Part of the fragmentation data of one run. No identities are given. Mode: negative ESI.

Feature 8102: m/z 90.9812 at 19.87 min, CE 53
#m/e,I
50.9148,100
51.8421,88
62.2071,82
73.5867,84

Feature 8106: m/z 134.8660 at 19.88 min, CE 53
#m/e,I
65.0145,39
66.0098,15
72.9319,3
89.0251,10
92.0262,100
134.8671,21

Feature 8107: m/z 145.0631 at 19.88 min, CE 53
#m/e,I
51.7207,64
57.7938,65
59.1626,70
88.5465,77
96.6086,80
98.1676,76
102.6910,100
114.1884,81
119.4102,87
126.2501,89

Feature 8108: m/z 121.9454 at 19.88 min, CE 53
#m/e,I
56.0734,11
61.9884,100
66.0354,12
94.0312,26

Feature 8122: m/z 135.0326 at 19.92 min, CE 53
#m/e,I
65.0145,44
66.0097,15
74.9529,3
89.0251,11
91.9913,3
92.0262,100
106.0294,6
135.0328,65

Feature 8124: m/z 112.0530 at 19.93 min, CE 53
#m/e,I
51.8542,4
63.7377,4
68.1772,3
68.4985,5
70.4018,4
82.5177,4
91.9908,4
97.0279,4
112.0531,100

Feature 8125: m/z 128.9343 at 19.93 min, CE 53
#m/e,I
63.1264,14
70.2196,18
84.9436,100
87.9702,16
92.9904,15
108.4196,16

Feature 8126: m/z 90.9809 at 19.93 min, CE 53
#m/e,I
54.9159,92
60.8983,89
73.9973,100
85.1074,89

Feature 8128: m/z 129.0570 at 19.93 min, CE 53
#m/e,I
52.0931,21
55.1421,18
60.7874,21
84.9437,100
98.2017,23
120.6714,22

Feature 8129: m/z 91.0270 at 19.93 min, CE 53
#m/e,I
50.5293,86
52.9676,90
53.0798,90
61.8746,98
72.9935,100

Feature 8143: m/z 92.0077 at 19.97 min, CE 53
#m/e,I
58.6803,100
65.4363,92
68.4789,83
89.1553,91

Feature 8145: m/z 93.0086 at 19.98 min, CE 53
#m/e,I
56.0767,84
84.0489,98
84.0547,100

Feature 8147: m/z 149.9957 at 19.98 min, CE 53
#m/e,I
65.4789,79
74.8335,93
77.1033,84
106.2714,100
130.5352,87

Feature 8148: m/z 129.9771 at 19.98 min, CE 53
#m/e,I
53.4251,4
59.5113,3
61.9884,100
75.3707,3
104.9005,4

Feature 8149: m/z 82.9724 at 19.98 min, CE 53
#m/e,I
61.3650,86
61.5299,80
62.5727,100
78.1631,93

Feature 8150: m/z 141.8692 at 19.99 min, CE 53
#m/e,I
59.9413,51
61.9685,61
80.0489,59
91.9898,100
128.9218,65

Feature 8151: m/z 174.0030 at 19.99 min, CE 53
#m/e,I
50.5014,8
54.5181,7
55.4985,9
56.7199,9
61.9883,100
63.1443,11
65.3816,9
68.4468,9
74.3033,8
77.7932,8

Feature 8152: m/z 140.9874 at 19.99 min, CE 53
#m/e,I
55.9434,100
70.0502,94
91.9897,98

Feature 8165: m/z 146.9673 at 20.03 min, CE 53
#m/e,I
61.9883,100

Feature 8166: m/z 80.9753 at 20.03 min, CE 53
#m/e,I
52.3148,87
55.2810,74
59.3935,83
60.8314,100
67.1954,88
70.1959,80
74.6172,87

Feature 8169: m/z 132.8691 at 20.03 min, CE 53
#m/e,I
68.9959,65
70.0922,14
71.0141,37
115.0050,33
132.8693,100

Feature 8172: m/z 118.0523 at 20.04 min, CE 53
#m/e,I
53.1867,39
53.8042,36
68.6073,40
71.9643,37
72.7335,39
74.0250,100
74.0331,40
102.4710,40

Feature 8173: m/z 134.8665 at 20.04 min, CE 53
#m/e,I
65.0146,40
66.0098,18
89.0253,11
91.9885,4
91.9936,4
92.0262,100
106.0292,4
134.8669,19

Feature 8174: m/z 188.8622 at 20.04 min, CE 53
#m/e,I
61.9884,100
65.0789,17
91.9880,17
91.9930,18
124.8930,18
142.8699,24
160.8804,23

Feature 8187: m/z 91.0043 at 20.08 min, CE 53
#m/e,I
54.2125,83
54.9419,85
57.6425,76
60.3734,68
61.0583,80
83.4638,100

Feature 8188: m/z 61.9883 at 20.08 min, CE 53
#m/e,I
61.9883,100

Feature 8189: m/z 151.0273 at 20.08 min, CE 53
#m/e,I
58.7645,19
69.8718,20
87.1477,19
95.0160,21
106.3818,21
108.0216,82
151.0276,100

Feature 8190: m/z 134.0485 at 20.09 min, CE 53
#m/e,I
56.9115,12
65.0147,14
78.0011,13
107.0376,52
120.1252,15
134.0487,100

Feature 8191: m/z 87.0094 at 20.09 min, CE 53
#m/e,I
57.2466,89
63.5873,100

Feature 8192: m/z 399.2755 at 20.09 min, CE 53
#m/e,I
88.0649,49
91.9913,100
267.8319,54
288.7650,49
365.2353,60

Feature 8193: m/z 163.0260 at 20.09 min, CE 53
#m/e,I
52.0065,25
61.9883,100
112.0217,30

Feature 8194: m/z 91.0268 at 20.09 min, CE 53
#m/e,I
91.0296,100

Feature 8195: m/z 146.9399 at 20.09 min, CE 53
#m/e,I
61.9883,100

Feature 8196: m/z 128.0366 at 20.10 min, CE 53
#m/e,I
50.2536,20
70.2757,19
84.9438,100
91.9436,23
100.2609,20
125.2929,19

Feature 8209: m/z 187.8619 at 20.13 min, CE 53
#m/e,I
61.9883,100
141.8695,58
159.8800,41
187.8622,6

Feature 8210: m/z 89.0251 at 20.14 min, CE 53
#m/e,I
53.0608,1
53.9840,1
71.0141,4
87.0097,2
89.0251,100

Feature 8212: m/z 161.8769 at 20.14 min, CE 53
#m/e,I
53.9652,16
77.0244,19
143.8669,100
161.8771,49

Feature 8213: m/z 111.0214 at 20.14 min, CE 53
#m/e,I
78.9595,81
91.9909,39
92.9291,33
111.0215,100

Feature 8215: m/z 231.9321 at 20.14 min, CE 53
#m/e,I
61.9884,100
93.6872,20
112.6316,21
197.3969,18

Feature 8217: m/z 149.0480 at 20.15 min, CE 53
#m/e,I
63.9926,40
84.1195,30
134.0247,88
135.1747,35
149.0480,100

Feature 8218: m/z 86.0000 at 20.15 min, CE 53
#m/e,I
50.3734,34
57.7159,42
64.2646,36
67.5646,40
86.0003,100

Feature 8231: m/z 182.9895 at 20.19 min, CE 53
#m/e,I
68.9959,100
112.9872,24

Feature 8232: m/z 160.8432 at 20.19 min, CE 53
#m/e,I
69.5333,1
71.6622,1
80.2409,2
82.7832,2
87.7172,2
88.8210,2
94.5910,2
143.8203,2
147.2572,2
160.8434,100

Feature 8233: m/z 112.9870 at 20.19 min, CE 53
#m/e,I
68.9958,100
112.9869,2

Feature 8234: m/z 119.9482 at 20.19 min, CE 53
#m/e,I
57.0402,4
61.9883,100
91.9935,7

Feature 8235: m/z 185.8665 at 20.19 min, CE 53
#m/e,I
57.9757,39
61.9883,100
91.9927,19
139.8742,74
145.0883,12
152.1656,12
152.8175,13
157.8848,61

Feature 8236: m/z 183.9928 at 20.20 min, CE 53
#m/e,I
57.9756,41
68.9958,100
69.9992,41
112.9868,16
113.9904,17
114.0938,10
128.0892,10

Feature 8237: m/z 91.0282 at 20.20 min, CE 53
#m/e,I
53.8507,87
61.2154,93
67.1357,94
76.7378,100

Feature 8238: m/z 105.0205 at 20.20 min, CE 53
#m/e,I
59.0138,100
86.0128,16
91.9892,28
91.9941,15

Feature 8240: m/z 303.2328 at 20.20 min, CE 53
#m/e,I
50.0033,39
91.9889,100
91.9938,55
125.0373,68

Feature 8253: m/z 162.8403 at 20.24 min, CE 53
#m/e,I
61.9885,7
91.9912,3
117.8585,2
142.0178,2
162.8404,100

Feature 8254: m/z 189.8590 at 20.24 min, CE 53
#m/e,I
61.9884,100
143.8665,66
161.8770,43
189.8593,6

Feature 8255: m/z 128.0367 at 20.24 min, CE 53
#m/e,I
52.9475,4
91.9908,7
100.2504,4
128.0368,100

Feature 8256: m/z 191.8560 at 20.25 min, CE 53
#m/e,I
61.9883,100
63.9924,4
145.8637,27
163.8741,29
191.8561,5

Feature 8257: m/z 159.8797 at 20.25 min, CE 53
#m/e,I
61.9884,49
88.1036,17
91.9915,39
118.8364,16
141.8694,100
159.8801,67

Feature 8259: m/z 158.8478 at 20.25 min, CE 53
#m/e,I
61.3781,29
74.1460,29
79.9702,26
133.7820,38
158.8479,100

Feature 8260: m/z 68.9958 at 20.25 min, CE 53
#m/e,I
50.0039,100
50.2529,81
56.6323,95

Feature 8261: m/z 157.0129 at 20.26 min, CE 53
#m/e,I
59.8301,30
61.4315,31
67.2109,35
89.0254,100
91.9922,43
121.8260,40
154.0544,35

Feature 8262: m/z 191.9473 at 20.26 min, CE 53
#m/e,I
61.9883,100
89.8749,4
91.9896,6
137.1639,4
145.8637,21
163.8744,15

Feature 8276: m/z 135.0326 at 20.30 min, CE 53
#m/e,I
65.0146,45
66.0098,19
66.0128,3
82.8877,3
89.0251,8
91.9926,4
92.0262,100
133.0170,5
135.0328,64

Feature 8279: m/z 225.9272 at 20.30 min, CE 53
#m/e,I
58.3530,7
61.9884,100
77.3371,7
87.8644,7
109.2642,8
125.6565,8
135.7980,7
148.0459,7
165.6234,9
166.4245,7

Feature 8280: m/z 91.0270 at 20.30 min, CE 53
#m/e,I
78.7162,100

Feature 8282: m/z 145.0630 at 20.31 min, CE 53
#m/e,I
60.0771,90
69.4135,97
129.3273,100

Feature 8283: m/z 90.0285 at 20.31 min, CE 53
#m/e,I
52.4496,37
63.8212,41
68.3039,40
76.7407,49
84.5084,53
90.0286,100

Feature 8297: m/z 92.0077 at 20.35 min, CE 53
#m/e,I
53.8822,75
54.2955,70
62.8794,76
70.6228,75
88.3041,100

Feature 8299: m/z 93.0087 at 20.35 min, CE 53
#m/e,I
50.5753,83
51.7834,100

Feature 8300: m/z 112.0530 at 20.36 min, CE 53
#m/e,I
73.9930,4
91.9884,5
91.9932,5
112.0530,100

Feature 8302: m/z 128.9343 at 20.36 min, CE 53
#m/e,I
53.1627,14
55.7304,16
72.7989,18
76.4789,18
84.9437,100
91.9921,22
98.3933,17
100.9475,18

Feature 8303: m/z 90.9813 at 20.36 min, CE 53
#m/e,I
65.3420,97
73.8093,100
81.3299,99

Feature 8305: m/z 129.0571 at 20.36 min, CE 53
#m/e,I
50.2452,29
83.5444,27
84.9438,100
91.6634,30
91.9898,37
92.6649,28
121.5570,33

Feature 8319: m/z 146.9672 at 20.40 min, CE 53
#m/e,I
61.9883,100

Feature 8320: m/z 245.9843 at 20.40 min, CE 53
#m/e,I
61.9883,100
98.0479,2
194.7940,3
240.0883,3

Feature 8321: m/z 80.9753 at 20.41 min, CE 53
#m/e,I
52.9168,92
62.9764,100

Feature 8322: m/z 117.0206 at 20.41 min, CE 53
#m/e,I
71.0448,7
73.0297,100
99.0102,11
117.0210,29

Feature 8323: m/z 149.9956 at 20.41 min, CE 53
#m/e,I
56.6608,69
67.5110,75
77.9321,76
91.9903,100
103.9380,78

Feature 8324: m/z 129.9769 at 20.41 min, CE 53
#m/e,I
61.9884,100
76.8836,5
88.0411,8
112.9427,5

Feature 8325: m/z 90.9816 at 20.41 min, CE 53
#m/e,I
50.4716,90
63.5734,93
68.4026,86
71.0491,100
73.0632,87
75.3786,85
77.2075,89
77.7724,91
79.4915,95
84.9767,99

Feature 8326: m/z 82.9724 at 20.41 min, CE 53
#m/e,I
51.0180,84
64.5506,100
64.6683,97

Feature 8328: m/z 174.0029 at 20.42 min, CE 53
#m/e,I
61.9883,100
72.0645,12
91.9913,14
111.0265,11
115.9162,10
117.9950,14
121.8636,11
166.9409,12

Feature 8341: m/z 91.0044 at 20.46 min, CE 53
#m/e,I
52.2820,87
54.0567,93
81.4463,100

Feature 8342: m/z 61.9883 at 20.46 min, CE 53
#m/e,I
61.9884,100

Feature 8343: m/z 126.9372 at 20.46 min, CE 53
#m/e,I
59.0352,10
75.0125,14
82.9466,100
91.9891,14
91.9941,17

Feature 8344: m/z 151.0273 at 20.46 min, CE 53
#m/e,I
52.5741,22
59.2590,22
64.8429,26
67.5261,21
91.9910,30
108.0218,68
129.6778,25
130.2586,23
151.0277,100

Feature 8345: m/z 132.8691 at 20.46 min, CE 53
#m/e,I
50.0782,11
57.9418,14
64.8848,12
68.9959,52
89.9617,15
91.9895,24
97.8985,15
132.8690,100

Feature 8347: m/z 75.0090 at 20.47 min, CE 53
#m/e,I
54.7926,13
56.1682,13
63.4119,12
75.0091,100

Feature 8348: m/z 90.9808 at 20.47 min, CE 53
#m/e,I
50.3461,100
54.6331,92
61.4987,83
70.3493,77
78.1065,87

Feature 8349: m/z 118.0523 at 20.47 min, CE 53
#m/e,I
58.9561,44
58.9852,45
88.0412,46
90.9412,54
91.9910,100

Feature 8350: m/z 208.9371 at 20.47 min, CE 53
#m/e,I
61.9883,100
67.0825,9
91.9922,20
166.8616,14

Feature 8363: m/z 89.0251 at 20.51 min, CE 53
#m/e,I
50.0233,1
71.0140,3
87.0091,2
89.0251,100

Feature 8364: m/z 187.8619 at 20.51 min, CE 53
#m/e,I
61.9884,100
141.8695,60
159.8800,34
187.8620,4

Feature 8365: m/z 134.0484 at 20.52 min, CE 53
#m/e,I
92.0264,28
107.0376,48
114.0687,18
134.0488,100

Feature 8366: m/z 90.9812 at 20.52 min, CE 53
#m/e,I
55.1658,85
60.4824,100
72.1966,97

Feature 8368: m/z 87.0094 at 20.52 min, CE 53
#m/e,I
50.9576,78
60.2946,92
63.9417,100
80.2084,98
81.4181,100

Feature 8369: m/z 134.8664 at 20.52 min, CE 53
#m/e,I
51.0589,3
65.0145,44
66.0101,14
89.0251,9
92.0262,100
134.8666,22

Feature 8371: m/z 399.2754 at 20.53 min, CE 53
#m/e,I
91.9913,100
267.1577,54
306.8275,48
306.9280,51

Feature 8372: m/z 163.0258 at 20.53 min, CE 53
#m/e,I
53.9930,31
61.9883,100
119.9417,41
123.8867,34
144.0738,37
155.0579,46

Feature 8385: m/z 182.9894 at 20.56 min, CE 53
#m/e,I
68.9958,100
112.9871,24

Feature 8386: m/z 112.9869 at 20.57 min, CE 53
#m/e,I
68.9959,100
112.9871,3

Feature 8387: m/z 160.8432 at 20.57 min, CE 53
#m/e,I
59.0599,2
94.9942,2
118.0099,2
160.8435,100

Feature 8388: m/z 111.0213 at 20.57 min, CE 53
#m/e,I
75.9226,23
78.9591,31
79.9528,27
111.0215,100

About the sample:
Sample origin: Mus musculus
Acquired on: Thermo Q Exactive Orbitrap
Preparation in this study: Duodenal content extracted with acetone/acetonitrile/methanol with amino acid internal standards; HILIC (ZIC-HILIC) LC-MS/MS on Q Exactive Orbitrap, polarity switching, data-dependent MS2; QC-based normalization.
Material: duodenum intestinal content
Time: 4 h after injection
Treatment: vehicle (saline)
Sample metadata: treatment group: Vehicle; sample source: Intestinal content
Title: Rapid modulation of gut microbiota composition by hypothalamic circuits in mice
